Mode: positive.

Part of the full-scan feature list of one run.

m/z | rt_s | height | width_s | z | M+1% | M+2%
362.027 | 175 | 1.2e2 | 3 | - | - | -
285.992 | 178 | 6.1e1 | 2 | - | - | -
244.972 | 179 | 4.2e1 | 4 | - | - | -
112.968 | 179 | 4.1e1 | 4 | - | - | -
186.957 | 181 | 7.6e1 | 42 | - | - | -
239.146 | 181 | 5.3e1 | 3 | - | - | -
298.091 | 183 | 7.7e1 | 4 | - | - | -
474.966 | 184 | 1.2e2 | 3 | - | - | -
162.040 | 184 | 9.6e1 | 3 | - | - | -
132.048 | 184 | 6.9e1 | 2 | 1 | 16 | -
160.079 | 184 | 4.2e1 | 3 | - | - | -
196.043 | 185 | 3.7e1 | 3 | - | - | -
334.031 | 189 | 4.6e1 | 3 | - | - | -
112.966 | 191 | 4.4e1 | 17 | - | - | -
130.967 | 198 | 1.0e2 | 56 | - | - | -
130.005 | 198 | 3.6e1 | 3 | - | - | -
393.059 | 200 | 7.9e1 | 3 | - | - | -
423.022 | 200 | 7.8e1 | 4 | 1 | 39 | -
950.012 | 200 | 7.1e1 | 2 | - | - | -
239.049 | 200 | 5.9e1 | 2 | - | - | -
449.060 | 200 | 5.9e1 | 3 | - | - | -
367.090 | 200 | 4.6e1 | 5 | - | - | -
189.049 | 200 | 4.2e1 | 3 | - | - | -
546.008 | 200 | 3.8e1 | 4 | - | - | -
487.002 | 200 | 3.8e1 | 4 | - | - | -
184.114 | 200 | 1.0e2 | 3 | - | - | -
871.065 | 200 | 8.9e1 | 3 | - | - | -
259.119 | 200 | 5.9e1 | 4 | - | - | -
189.044 | 200 | 4.2e1 | 4 | - | - | -
351.088 | 200 | 3.8e1 | 4 | - | - | -
401.098 | 201 | 5.7e1 | 4 | - | - | -
547.029 | 201 | 4.2e1 | 3 | - | - | -
234.097 | 201 | 3.7e1 | 3 | - | - | -
467.062 | 201 | 1.0e2 | 4 | 1 | 38 | -
186.959 | 203 | 6.5e1 | 5 | - | - | -
353.991 | 204 | 6.7e1 | 3 | - | - | -
404.149 | 205 | 1.2e2 | 3 | - | - | -
411.078 | 205 | 8.0e1 | 3 | - | - | -
441.037 | 205 | 6.5e1 | 3 | - | - | -
208.066 | 205 | 6.5e1 | 3 | - | - | -
